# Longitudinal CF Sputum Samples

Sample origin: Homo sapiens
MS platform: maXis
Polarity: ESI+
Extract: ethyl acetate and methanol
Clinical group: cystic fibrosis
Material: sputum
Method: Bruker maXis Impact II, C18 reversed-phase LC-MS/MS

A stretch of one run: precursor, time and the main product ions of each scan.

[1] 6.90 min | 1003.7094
big peaks [above 50% of base peak]	522.3535 482.3586
mid-size peaks [10-50%]	1003.7028 1001.6890 523.3566 483.3600 481.3482 480.3417
small peaks [below 10%]	544.3448 524.3558 504.3404 484.3661 438.2897 184.0758 104.1114

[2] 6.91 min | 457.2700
big peaks [above 50% of base peak]	417.2373
mid-size peaks [10-50%]	313.2665 176.9926
small peaks [below 10%]	452.2163 451.2065 418.2503 417.2927 413.2817 399.2483 399.2177 364.9714 364.2558 346.9797 284.2907 266.2779 246.9910 226.9624 165.1272

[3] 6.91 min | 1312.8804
big peaks [above 50% of base peak]	438.2946
mid-size peaks [10-50%]	876.6017 875.5873 522.3546 439.3021
small peaks [below 10%]	1309.9364 544.3373 524.3629 524.2882 523.3632 503.3331 502.3092 484.3612 482.3549 481.3443 480.3311 440.3129 438.4307

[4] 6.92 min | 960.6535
big peaks [above 50% of base peak]	522.3535
mid-size peaks [10-50%]	523.3550 480.3433 438.2972
small peaks [below 10%]	544.3400 524.3579 524.2873 504.3433 502.3225 483.3614 482.3567 481.3484 339.2901 184.0733 104.1103

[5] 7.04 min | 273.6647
big peaks [above 50% of base peak]	190.9639 172.9560
mid-size peaks [10-50%]	216.9811 206.0670 198.9699 184.0655 162.9514 154.9466 149.0137 136.9346 125.0007
small peaks [below 10%]	232.0247 192.9888 179.0621 161.1356 151.9171 118.9211 98.9887

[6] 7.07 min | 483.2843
big peaks [above 50% of base peak]	443.2513 104.1108
mid-size peaks [10-50%]	341.3022 340.2949 339.2866 195.0083 184.0738 176.9883
small peaks [below 10%]	480.3519 477.2304 461.2284 308.2979 305.2518 300.2914 257.2245 125.0061 111.1226 105.1141

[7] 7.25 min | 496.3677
big peaks [above 50% of base peak]	393.2924 354.3050 353.3022 184.0742
mid-size peaks [10-50%]	496.3718 494.3681 452.3639 394.2969 355.3077 331.3172 323.3153 322.3080 129.0509 127.0365 125.0034 104.1101 98.9870
small peaks [below 10%]	268.3016

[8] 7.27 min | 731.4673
big peaks [above 50% of base peak]	382.2673 339.2886 268.2245 184.0743
mid-size peaks [10-50%]	589.5585 495.3470 468.3612 467.3615 450.3321 383.2699 340.2898 337.2737 307.3003 237.1272 86.1017
small peaks [below 10%]	587.5376 338.2723 211.2039

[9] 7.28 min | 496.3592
big peaks [above 50% of base peak]	393.2941 353.2989 184.0738
mid-size peaks [10-50%]	494.3632 452.3637 394.2869 365.2971 354.3062 154.0546 127.0350 125.0028 104.1088
small peaks [below 10%]	453.3671 185.0825 142.0796 129.0468 118.0883 109.1043

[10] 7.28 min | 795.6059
big peaks [above 50% of base peak]	184.0744
mid-size peaks [10-50%]	607.5535 606.5505
small peaks [below 10%]	795.6097 655.5724 654.5453 605.5463 185.0775 125.0003

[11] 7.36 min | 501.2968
big peaks [above 50% of base peak]	461.2615
mid-size peaks [10-50%]	462.2687 443.2514 341.3066
small peaks [below 10%]	495.2359 477.2292 475.2114 443.8116 363.2923 362.2733 361.2716 342.3036 285.2777 203.1812 195.0062 120.9700

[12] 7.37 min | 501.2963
big peaks [above 50% of base peak]	461.2642
mid-size peaks [10-50%]	443.2512 361.2731 341.3072
small peaks [below 10%]	495.2328 477.2207 462.2654 457.2657 442.9792 381.2989 363.2819 362.2757 342.3064 326.9760 195.0004 145.9977 117.0731 105.0706

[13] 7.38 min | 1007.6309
big peaks [above 50% of base peak]	524.3690
mid-size peaks [10-50%]	525.3723 482.3226
small peaks [below 10%]	526.3787 506.3629 483.3229 464.3137 341.3036 184.0734 104.1094

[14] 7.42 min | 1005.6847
big peaks [above 50% of base peak]	524.3699
mid-size peaks [10-50%]	525.3721 482.3215
small peaks [below 10%]	572.3632 546.3473 540.3168 526.3727 526.3243 524.4659 506.3539 483.3210 480.3453 342.3030 341.3018 339.2844 184.0755 104.1065

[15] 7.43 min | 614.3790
big peaks [above 50% of base peak]	264.2666 168.0654 138.0557
mid-size peaks [10-50%]	521.5054 520.5043 504.5076 503.4999 502.4976 366.1406 265.2704 261.0386 204.0868 186.0784 144.0693
small peaks [below 10%]	490.4960 355.3142 187.0855 98.0653

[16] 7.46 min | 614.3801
big peaks [above 50% of base peak]	520.5095 264.2683 168.0661 138.0566
mid-size peaks [10-50%]	521.5062 502.4947 366.1357 265.2702 204.0877 186.0789 126.0582
small peaks [below 10%]	520.6431 504.5113 503.5064 490.4935 282.2763 205.0834 163.1486

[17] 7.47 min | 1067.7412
big peaks [above 50% of base peak]	1067.7325
mid-size peaks [10-50%]	835.5930 770.5887 769.5842 768.5775 723.3762 633.3544 546.3590 496.3552 495.3510 464.3202 208.0026 184.0729 104.1089
small peaks [below 10%]	949.7031 709.9127 552.2608 548.2920

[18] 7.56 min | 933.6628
big peaks [above 50% of base peak]	466.3270
mid-size peaks [10-50%]	468.3384 467.3304
small peaks [below 10%]	469.3431 448.3151 425.2983 423.2861 312.3250 294.3153

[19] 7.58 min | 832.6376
big peaks [above 50% of base peak]	532.3714 184.0745
mid-size peaks [10-50%]	533.3786 473.2962
small peaks [below 10%]	830.7018 534.3707 530.3480 474.2999 471.2740 274.0887 186.0765 185.0794 104.1111

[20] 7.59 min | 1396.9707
big peaks [above 50% of base peak]	466.3266
mid-size peaks [10-50%]	932.6500 931.6461 467.3305
small peaks [below 10%]	933.6563 468.3371

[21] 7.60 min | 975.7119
big peaks [above 50% of base peak]	510.3888 508.3738
mid-size peaks [10-50%]	511.3922 509.3791
small peaks [below 10%]	512.3986 510.2962 466.3261 184.0743 104.1084

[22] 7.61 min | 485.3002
big peaks [above 50% of base peak]	445.2671
mid-size peaks [10-50%]	446.2718 427.2520 341.3048 176.9931
small peaks [below 10%]	479.2372 471.3087 443.2237 364.9689 294.3151 239.0309 228.9762 158.9818 146.0029 140.0697 139.0942 123.0887 109.1034

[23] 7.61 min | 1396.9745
big peaks [above 50% of base peak]	932.6462 931.6490 466.3301
mid-size peaks [10-50%]	934.6549 933.6817 510.3956 508.3657 467.3317
small peaks [below 10%]	1396.9836 1372.9371 931.7454 786.6180 725.5442 603.5812 525.3648 512.4064 511.2681 468.3309

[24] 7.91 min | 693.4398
big peaks [above 50% of base peak]	184.0732
mid-size peaks [10-50%]	382.2651
small peaks [below 10%]	684.9238 642.4091 553.5378 552.5256 550.5494 496.3538 495.3573 467.3617 460.3114 450.3248 383.2747 347.2309 268.2250 219.1314 185.0797 87.0577

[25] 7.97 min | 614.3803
big peaks [above 50% of base peak]	520.5062 264.2675 204.0870 168.0655 138.0573
mid-size peaks [10-50%]	521.5134 502.4968 490.4969 366.1372 282.2755 265.2684 186.0784
small peaks [below 10%]	522.5026 504.5128 503.5026 256.2558 252.2714 96.0443

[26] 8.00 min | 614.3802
big peaks [above 50% of base peak]	520.5052 264.2689 168.0668 138.0572
mid-size peaks [10-50%]	521.5060 502.5017 366.1397 282.2774 265.2718 252.2677 204.0881 186.0773 144.0670 126.0549
small peaks [below 10%]	504.5132 490.4955 283.2854 205.0849

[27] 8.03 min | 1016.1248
big peaks [above 50% of base peak]	215.1401
mid-size peaks [10-50%]	900.0411 899.5533 715.5366 714.5394 366.1376 216.1396
small peaks [below 10%]	974.1926 915.7996 859.5178 808.5975 740.5512 733.4793 716.5607 496.2156 432.2194 353.3045 264.2759

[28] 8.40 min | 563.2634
big peaks [above 50% of base peak]	563.2626
mid-size peaks [10-50%]	501.3264
small peaks [below 10%]	560.3967 545.2434 505.3262 505.2577 504.2494 502.3315 370.3302 310.3258 309.1522 299.2974 284.2951 282.2826 281.2906 180.9595 150.0922 146.9964

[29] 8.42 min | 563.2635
big peaks [above 50% of base peak]	563.2631
mid-size peaks [10-50%]	501.3284 184.0742 104.1103
small peaks [below 10%]	506.2472 505.2473 504.2519 503.3408 502.3335 490.2392 489.2235 431.2203 310.3100 238.1915 181.1654 124.9998 105.1117 86.1000

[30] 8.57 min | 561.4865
big peaks [above 50% of base peak]	184.0737 104.1094
mid-size peaks [10-50%]	282.2798 245.2229 240.1056 125.0024
small peaks [below 10%]	559.3875 501.3209 485.4234 379.2863 263.2428 238.1865 175.0988 153.1364 98.9878 97.1032 97.0694 86.1027

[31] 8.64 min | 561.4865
big peaks [above 50% of base peak]	184.0744 104.1093
mid-size peaks [10-50%]	125.0056 86.1011
small peaks [below 10%]	501.3299 345.3118 282.2840 240.0995 225.2268 207.1722 191.1820 188.0874 185.0665 179.1373 166.0579 114.0982 99.0491 97.0781

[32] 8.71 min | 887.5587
big peaks [above 50% of base peak]	627.5349 184.0732
mid-size peaks [10-50%]	884.7429 772.6297 629.5420 628.5347 626.5178 605.5568 341.3069 283.0157
small peaks [below 10%]	885.7557 885.6414 773.6240 768.5897 631.5650 340.2968 339.2953 296.1899

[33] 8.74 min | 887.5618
big peaks [above 50% of base peak]	627.5317 184.0737
mid-size peaks [10-50%]	629.5411 628.5282 341.3042 283.0120
small peaks [below 10%]	884.6279 772.6403 771.6136 625.5170 605.5580 285.2890 261.0299 185.0761 149.1370 119.0852 111.1217 96.0884

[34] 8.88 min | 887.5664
big peaks [above 50% of base peak]	184.0737
mid-size peaks [10-50%]	629.5496 628.5425 627.5409 625.5236 341.3026 339.2862 185.0763
small peaks [below 10%]	872.5958 829.5458 605.5431 361.2443 284.0042 283.0125 245.2251 228.0446 186.0744 184.1118

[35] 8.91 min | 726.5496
big peaks [above 50% of base peak]	666.4825 542.4886
mid-size peaks [10-50%]	726.5565 668.4876 667.4837 587.5355 586.5295 585.5219 543.4918 339.2885 337.2728 146.9833
small peaks [below 10%]	544.4939 390.2750 363.2908 361.2735 338.2781 184.0735

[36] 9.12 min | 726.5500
big peaks [above 50% of base peak]	666.4832 542.4895
mid-size peaks [10-50%]	726.5586 667.4868 587.5342 585.5236 543.4946 339.2878 337.2743 184.0737 146.9830
small peaks [below 10%]	589.5543 586.5255 392.2947 390.2745 363.2853 338.2783 185.0789

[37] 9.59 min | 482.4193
big peaks [above 50% of base peak]	482.4202
mid-size peaks [10-50%]	325.2726 324.2702 144.1052 85.0327
small peaks [below 10%]	424.3558 380.3575 339.2932 303.3146 297.2000 281.2362 278.2773 269.1770 266.2868 255.1613 172.0763 116.0549 95.0877

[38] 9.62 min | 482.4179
big peaks [above 50% of base peak]	482.4191 324.2704
mid-size peaks [10-50%]	380.3532 325.2767 266.2831 172.0779 144.1033 85.0324
small peaks [below 10%]	438.3656 423.3474 335.3542 326.2645 325.2363 321.3115 265.2471 241.1444 140.1086 116.0544

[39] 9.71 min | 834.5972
big peaks [above 50% of base peak]	184.0743
mid-size peaks [10-50%]	493.4789 492.4775 264.2680 236.2360 185.0755
small peaks [below 10%]	834.5991 817.5889 816.5793 777.5378 653.5475 475.4702 474.4699 462.4646 361.2714 282.2806 265.2718 146.9846

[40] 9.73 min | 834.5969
big peaks [above 50% of base peak]	184.0745
mid-size peaks [10-50%]	493.4805 492.4772 264.2682 236.2380
small peaks [below 10%]	834.5948 816.5825 777.5443 653.5423 494.4875 475.4685 474.4651 361.2717 282.2777 265.2712 254.2434 185.0773 146.9855

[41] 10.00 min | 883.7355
big peaks [above 50% of base peak]	184.0734
mid-size peaks [10-50%]	185.0768
small peaks [below 10%]	883.7332 881.7108 880.7062 879.6861 822.5165 760.5862 627.5312 592.4654 392.2757 347.1243 283.0365 269.0114 211.0660 186.0797 184.1260 125.0025

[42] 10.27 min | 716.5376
big peaks [above 50% of base peak]	184.0744
mid-size peaks [10-50%]	577.5197 575.5010
small peaks [below 10%]	578.5223 576.5046 339.2831 337.2711 239.2380 185.0752 99.1225 95.0901

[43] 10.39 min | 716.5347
big peaks [above 50% of base peak]	184.0743
mid-size peaks [10-50%]	578.5209 577.5197 575.4973
small peaks [below 10%]	576.5024 378.2678 339.2873 337.2769

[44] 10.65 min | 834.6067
big peaks [above 50% of base peak]	184.0735
mid-size peaks [10-50%]	834.6048 361.2756
small peaks [below 10%]	832.5745 831.7209 777.5444 776.5938 775.5054 774.5894 653.5573 651.5351 650.5898 629.5334 474.3734 392.4139 186.0863 185.0783 184.0419

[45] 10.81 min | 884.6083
big peaks [above 50% of base peak]	884.6132 184.0750
small peaks [below 10%]	880.7125 363.3221 305.9860 198.1234

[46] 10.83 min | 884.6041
big peaks [above 50% of base peak]	884.6026
mid-size peaks [10-50%]	184.0736
small peaks [below 10%]	786.6179 546.5234 530.5150 290.2782 185.0772

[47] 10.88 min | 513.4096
big peaks [above 50% of base peak]	354.3224
mid-size peaks [10-50%]	296.3222 133.1087 119.0872
small peaks [below 10%]	410.3892 382.3047 367.3056 356.3218 320.3289 294.3127 197.0830 174.0945 140.1102 118.0347 116.0194 109.1067 90.0411 86.9917

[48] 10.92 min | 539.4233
big peaks [above 50% of base peak]	380.3339
mid-size peaks [10-50%]	539.4214 522.3891 436.4104 382.3319 381.3370 364.3114 322.3415 299.3055 282.2750 222.2178 140.1088 132.1029 115.0605
small peaks [below 10%]	495.4168 493.4064 437.4229 86.0999

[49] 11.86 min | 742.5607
big peaks [above 50% of base peak]	184.0744
mid-size peaks [10-50%]	604.5349 603.5332
small peaks [below 10%]	703.4710 683.5057 605.5458 605.4894 602.5203 601.5190 263.2327 86.1003

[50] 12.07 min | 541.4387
big peaks [above 50% of base peak]	382.3494
mid-size peaks [10-50%]	541.4384 439.3798 383.3511 365.3237 324.3611 271.1878 127.1136
small peaks [below 10%]	538.4838 438.4257 384.3482 383.3162 348.3580 325.3645 264.2705 172.0786 86.1015 85.1070

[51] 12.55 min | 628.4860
big peaks [above 50% of base peak]	561.5029 560.4979
mid-size peaks [10-50%]	562.4933 105.0396
small peaks [below 10%]	626.2971 576.4309 571.5186 555.4766 419.9843 351.1804 342.0348 318.2199 309.2797 295.8382 264.2756 237.1106 199.1448 172.1019

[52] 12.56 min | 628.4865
big peaks [above 50% of base peak]	560.5004
mid-size peaks [10-50%]	562.4960 561.5089 266.2961
small peaks [below 10%]	626.5700 626.3127 587.3863 562.5359 560.6010 409.1651 356.0661 309.1703 267.2846 252.2588 235.1661 196.0707 180.1484 165.0519

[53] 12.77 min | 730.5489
big peaks [above 50% of base peak]	184.0742
mid-size peaks [10-50%]	339.2924 337.2770
small peaks [below 10%]	730.5544 727.5330 627.5204 592.5693 591.5737 587.5263 448.3255 340.2929 338.2740 307.3016 289.2915 185.0831 135.1210 86.1029

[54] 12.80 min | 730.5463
big peaks [above 50% of base peak]	184.0745
mid-size peaks [10-50%]	339.2861 337.2793
small peaks [below 10%]	730.5488 728.5563 591.5807 589.5649 587.5587 365.2954 363.2896 203.1797 185.0779 184.1158 146.9904 135.1164 110.1069 97.1049 95.0920

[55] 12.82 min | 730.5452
big peaks [above 50% of base peak]	184.0746
mid-size peaks [10-50%]	339.2904 337.2722
small peaks [below 10%]	591.5569 589.5495 587.5408 521.4639 393.2927 392.2954 349.1779 340.2978 338.2762 307.3003 247.2397 186.0765 185.0791 165.0026 129.0672

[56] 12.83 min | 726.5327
big peaks [above 50% of base peak]	361.2697 337.2737 184.0737
mid-size peaks [10-50%]	724.5367 681.4850 392.2917 364.2575 362.2758 340.2990 339.2883 279.2714 266.2861 203.1823 164.0110 146.9842 135.1246 120.9731 93.0723

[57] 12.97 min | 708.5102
big peaks [above 50% of base peak]	664.4565 663.4501 607.3943 552.3300 551.3284 495.2650 184.0747
mid-size peaks [10-50%]	665.4658 609.3969 608.3952 496.2967 496.2640 185.0733 125.0014
small peaks [below 10%]	575.5150 554.3343 451.2368 439.2081

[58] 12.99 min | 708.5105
big peaks [above 50% of base peak]	663.4567 607.3907 551.3270 495.2658
mid-size peaks [10-50%]	664.4611 608.3941 552.3309 439.1991 184.0750
small peaks [below 10%]	708.5069 665.4525 652.4714 609.4055 607.7742 553.3339 551.2414 496.2780 383.1357

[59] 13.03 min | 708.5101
big peaks [above 50% of base peak]	663.4515 607.3917 551.3278
mid-size peaks [10-50%]	664.4515 608.3912 552.3290 496.2672 495.2625
small peaks [below 10%]	708.5159 665.4568 609.3971 553.3329 497.2645 439.2023 184.0733

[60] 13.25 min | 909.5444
big peaks [above 50% of base peak]	283.0195 184.0755
mid-size peaks [10-50%]	909.5474 907.5226 650.5215 649.5079 647.5034 629.5376 628.5346 286.9870
small peaks [below 10%]	906.7324 631.5580 630.5627 630.5410 627.5333 602.5282 301.0192 284.0209

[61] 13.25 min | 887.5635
big peaks [above 50% of base peak]	627.5353 283.0187 184.0734
mid-size peaks [10-50%]	887.5540 885.5392 884.6067 883.5201 817.5876 757.5289 629.5513 628.5325 625.5052 607.5637 605.5479 506.3540 343.3025 341.3007
small peaks [below 10%]	611.5284

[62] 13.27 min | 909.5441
big peaks [above 50% of base peak]	283.0178 184.0760
mid-size peaks [10-50%]	909.5439 907.5321 906.7407 631.5629 629.5441 627.5303
small peaks [below 10%]	906.5104 905.7483 794.6070 649.5053 628.5760 628.5292 451.2266 341.3043 284.0224 267.2770

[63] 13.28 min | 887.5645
big peaks [above 50% of base peak]	627.5281 283.0196 184.0742
mid-size peaks [10-50%]	887.5599 885.5396 816.5887 768.5903 631.5756 629.5396 628.5353 625.5342 611.5388 606.5610 605.5375 341.2988 339.2890 285.0422 284.0185

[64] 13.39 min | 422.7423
big peaks [above 50% of base peak]	335.1645
mid-size peaks [10-50%]	380.2358 359.1671 355.1879 353.1784 339.2891 339.2244 337.2096 336.1704 283.9696 256.0021 253.0715 239.9345 226.9413 184.0750 163.0177 104.1081 86.1012

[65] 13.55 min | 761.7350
big peaks [above 50% of base peak]	184.0741
mid-size peaks [10-50%]	719.0352 716.8563 650.7096 640.0932 615.3212 408.9186 341.1811 259.1427 242.1493 186.0797 95.0905
small peaks [below 10%]	509.7863 183.1478 139.0847 136.0827 120.0882 107.0901

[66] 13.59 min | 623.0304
big peaks [above 50% of base peak]	623.0287 540.0030
mid-size peaks [10-50%]	531.6767 523.6312 475.8986 474.4763 457.9793 428.9228 415.9701 395.3038 393.9550 391.2290 386.9193 354.0040 333.9796 143.1176 112.0514 84.0842
